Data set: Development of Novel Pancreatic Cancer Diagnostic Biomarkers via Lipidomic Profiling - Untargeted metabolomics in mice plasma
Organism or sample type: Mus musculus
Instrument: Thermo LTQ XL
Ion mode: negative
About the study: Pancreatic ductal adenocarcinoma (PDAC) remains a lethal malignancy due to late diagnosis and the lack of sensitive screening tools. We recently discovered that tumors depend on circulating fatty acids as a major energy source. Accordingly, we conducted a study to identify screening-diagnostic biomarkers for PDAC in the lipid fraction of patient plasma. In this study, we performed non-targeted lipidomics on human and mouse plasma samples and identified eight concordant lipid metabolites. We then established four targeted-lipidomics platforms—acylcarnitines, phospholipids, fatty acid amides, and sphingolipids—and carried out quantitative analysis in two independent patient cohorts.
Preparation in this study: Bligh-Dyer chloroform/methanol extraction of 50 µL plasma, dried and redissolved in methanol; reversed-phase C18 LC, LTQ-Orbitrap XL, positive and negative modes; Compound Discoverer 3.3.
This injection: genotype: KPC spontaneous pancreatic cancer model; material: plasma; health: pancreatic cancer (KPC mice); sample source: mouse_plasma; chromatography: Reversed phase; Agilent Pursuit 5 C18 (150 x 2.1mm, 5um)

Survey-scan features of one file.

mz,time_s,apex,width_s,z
173.0,16,3.5e4,5,-
219.0,16,3.3e4,12,-
147.0,25,3.2e4,40,-
173.0,30,2.9e4,7,-
219.0,40,2.6e4,17,-
213.0,42,2.5e4,14,-
173.0,48,3.3e4,14,-
166.9,60,4.9e4,3,-
160.8,61,7.2e5,4,-
162.8,61,7.2e5,4,-
164.8,61,2.5e5,4,-
154.9,61,1.2e5,4,-
215.0,64,2.2e6,4,-
217.0,64,7.1e5,4,-
268.8,64,6.1e5,5,-
266.8,64,3.9e5,4,-
150.9,64,3.6e5,5,-
270.8,64,3.6e5,4,-
152.9,64,3.3e5,5,-
94.9,65,5.2e5,8,-
210.8,65,2.6e5,3,-
92.9,65,3.2e5,10,-
179.1,66,6.4e5,11,-
269.1,66,4.4e5,5,-
278.8,66,3.1e5,5,-
276.8,66,2.5e5,4,-
225.1,66,2.3e5,4,-
220.9,66,2.2e5,5,-
218.9,66,2.1e5,4,-
101.0,66,2.0e5,4,-
249.1,68,9.5e5,4,-
286.9,68,2.3e5,14,-
288.9,69,2.3e5,6,-
228.9,69,3.2e5,14,-
230.9,69,2.1e5,11,-
103.0,70,9.0e5,15,-
105.0,70,3.2e5,14,-
296.9,70,3.2e5,12,-
306.9,70,3.2e5,10,-
170.9,70,2.2e5,11,-
